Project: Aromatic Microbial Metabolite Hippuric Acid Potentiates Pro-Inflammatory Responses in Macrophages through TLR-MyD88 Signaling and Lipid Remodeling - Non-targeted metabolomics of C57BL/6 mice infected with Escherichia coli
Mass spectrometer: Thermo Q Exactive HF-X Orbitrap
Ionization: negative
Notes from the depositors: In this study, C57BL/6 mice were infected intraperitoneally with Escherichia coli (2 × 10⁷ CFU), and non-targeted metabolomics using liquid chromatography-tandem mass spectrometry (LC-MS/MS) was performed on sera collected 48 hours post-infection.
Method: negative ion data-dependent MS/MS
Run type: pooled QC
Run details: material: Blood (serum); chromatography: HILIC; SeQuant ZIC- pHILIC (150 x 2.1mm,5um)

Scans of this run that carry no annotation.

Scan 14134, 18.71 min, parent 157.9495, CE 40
Product m/z	height
157.950	75
93.052	4
79.963	12
78.959	100

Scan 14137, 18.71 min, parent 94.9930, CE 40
Product m/z	height
94.993	35
78.959	15
76.970	100
58.972	2

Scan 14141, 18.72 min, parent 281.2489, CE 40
Product m/z	height
281.248	100
262.917	28
227.456	58
227.434	49
194.313	30
130.531	28
78.959	43
58.686	31
58.178	29

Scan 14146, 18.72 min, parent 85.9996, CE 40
Product m/z	height
86.000	100
78.959	28
51.094	24

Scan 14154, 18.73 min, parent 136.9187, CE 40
Product m/z	height
119.153	100
92.929	95

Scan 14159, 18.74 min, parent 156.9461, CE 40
Product m/z	height
156.946	79
138.936	1
78.959	100

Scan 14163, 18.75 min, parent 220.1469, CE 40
Product m/z	height
220.147	100
205.124	28
148.053	6
55.047	2
55.044	2
55.036	2

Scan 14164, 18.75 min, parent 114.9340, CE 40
Product m/z	height
114.934	100
100.104	4
97.931	28

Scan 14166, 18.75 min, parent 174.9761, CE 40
Product m/z	height
156.946	100
78.959	42

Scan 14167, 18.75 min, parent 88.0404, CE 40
Product m/z	height
88.040	100
80.963	61
78.959	66
75.228	35
69.678	44
51.765	29

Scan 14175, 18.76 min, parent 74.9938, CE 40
Product m/z	height
74.994	100
64.467	4
64.318	4
62.949	4
59.967	35
53.603	4

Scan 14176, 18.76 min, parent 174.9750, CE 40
Product m/z	height
156.946	100
78.959	42

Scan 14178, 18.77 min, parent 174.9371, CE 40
Product m/z	height
156.946	100
78.959	43

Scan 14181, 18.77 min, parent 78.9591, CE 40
Product m/z	height
78.959	100
78.919	1

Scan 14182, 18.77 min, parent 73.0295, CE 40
Product m/z	height
73.030	100
67.591	4
63.398	4
53.730	4

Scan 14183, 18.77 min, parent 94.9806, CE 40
Product m/z	height
89.247	6
85.146	5
79.670	5
78.959	7
77.970	100
64.298	5

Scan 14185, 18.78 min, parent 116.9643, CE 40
Product m/z	height
99.926	100

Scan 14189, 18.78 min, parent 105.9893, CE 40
Product m/z	height
86.967	62
84.481	59
77.070	57
59.996	100
56.113	68
55.162	53
55.159	58

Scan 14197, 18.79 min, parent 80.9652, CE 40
Product m/z	height
80.965	100
78.959	39

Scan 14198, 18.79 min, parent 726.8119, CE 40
Product m/z	height
708.934	7
685.263	7
550.833	22
518.883	8
414.420	8
374.875	100
356.862	38
338.857	28
278.873	10
276.887	7
171.217	6
156.945	9
127.970	6
78.959	6

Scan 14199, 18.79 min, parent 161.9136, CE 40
Product m/z	height
161.914	14
115.921	100
76.310	3
72.646	4
69.154	4
67.748	4
63.848	4
61.692	4
53.110	4

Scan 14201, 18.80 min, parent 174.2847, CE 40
Product m/z	height
156.946	100
78.959	45

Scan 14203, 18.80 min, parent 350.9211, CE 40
Product m/z	height
233.913	2
174.957	100
156.946	82
78.959	23

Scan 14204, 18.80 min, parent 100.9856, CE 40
Product m/z	height
73.029	86
67.983	72
56.996	100

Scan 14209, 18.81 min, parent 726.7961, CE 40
Product m/z	height
550.839	15
374.874	100
356.862	45
338.856	30
304.248	17
278.869	18
226.210	21
177.083	6
174.832	6
156.946	9
149.876	7
78.959	6

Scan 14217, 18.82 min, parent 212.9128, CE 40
Product m/z	height
212.913	19
182.855	7
94.990	4
78.959	100
65.902	4

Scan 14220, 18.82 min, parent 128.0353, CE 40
Product m/z	height
128.036	100
111.184	85
72.064	72
66.836	97
55.035	83

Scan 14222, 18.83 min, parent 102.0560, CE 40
Product m/z	height
102.056	100
83.469	66
68.702	73

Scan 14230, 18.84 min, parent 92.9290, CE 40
Product m/z	height
92.929	100
76.987	16
74.991	29
73.011	11
65.040	53

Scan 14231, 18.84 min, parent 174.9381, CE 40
Product m/z	height
156.946	100
78.959	45

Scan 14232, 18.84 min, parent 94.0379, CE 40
Product m/z	height
94.038	100
76.970	15
66.035	7
57.965	4

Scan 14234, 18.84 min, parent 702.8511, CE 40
Product m/z	height
684.143	25
548.823	25
512.566	25
357.417	22
350.922	45
233.213	27
174.957	100
156.946	61
147.062	23
102.093	24
83.009	23

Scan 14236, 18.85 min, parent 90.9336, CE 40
Product m/z	height
90.934	61
75.962	2
74.991	100
60.010	1
59.967	6

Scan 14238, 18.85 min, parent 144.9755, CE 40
Product m/z	height
91.308	91
88.501	77
80.047	100
68.700	83
56.918	86

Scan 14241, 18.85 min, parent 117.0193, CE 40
Product m/z	height
99.926	100

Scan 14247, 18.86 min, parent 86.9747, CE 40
Product m/z	height
78.959	100
76.980	1

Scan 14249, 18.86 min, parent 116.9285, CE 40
Product m/z	height
108.848	7
100.926	100
80.877	6
67.013	8

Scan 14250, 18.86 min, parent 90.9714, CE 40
Product m/z	height
90.971	3
75.962	2
74.991	100
59.967	7
54.983	1

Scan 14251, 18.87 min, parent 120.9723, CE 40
Product m/z	height
120.972	26
94.993	100
93.035	36

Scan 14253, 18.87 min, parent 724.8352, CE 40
Product m/z	height
548.865	13
465.061	13
398.322	13
372.895	72
304.253	29
227.256	29
174.957	100
156.946	55
78.959	14

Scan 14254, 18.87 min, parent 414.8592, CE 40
Product m/z	height
396.849	100
339.309	19
333.079	21
234.923	20
223.969	21
161.174	19
147.141	22

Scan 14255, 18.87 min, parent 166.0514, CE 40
Product m/z	height
166.054	100
150.010	1
136.053	2
80.965	3
79.957	58
68.996	3
66.946	1

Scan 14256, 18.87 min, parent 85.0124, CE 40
Product m/z	height
64.001	100
55.916	90
50.953	99

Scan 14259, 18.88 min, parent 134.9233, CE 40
Product m/z	height
90.933	100
53.972	51

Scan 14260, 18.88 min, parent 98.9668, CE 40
Product m/z	height
94.982	100
77.866	99

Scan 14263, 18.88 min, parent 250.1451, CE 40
Product m/z	height
250.145	100
244.857	5
233.181	3
232.939	4
232.873	8
231.875	23
218.118	7
217.849	5
216.851	14
214.927	9
178.052	4
78.959	27

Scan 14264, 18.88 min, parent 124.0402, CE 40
Product m/z	height
124.041	100
97.391	43

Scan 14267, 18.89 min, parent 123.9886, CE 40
Product m/z	height
109.214	64
81.070	66
78.959	100
67.671	72
54.852	68

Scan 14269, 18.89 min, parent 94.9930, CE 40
Product m/z	height
94.993	38
78.959	14
76.970	100
58.972	2

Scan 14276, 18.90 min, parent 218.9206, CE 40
Product m/z	height
203.144	14
78.959	100

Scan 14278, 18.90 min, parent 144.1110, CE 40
Product m/z	height
128.420	89
84.652	80
63.335	81
63.116	84
61.658	100
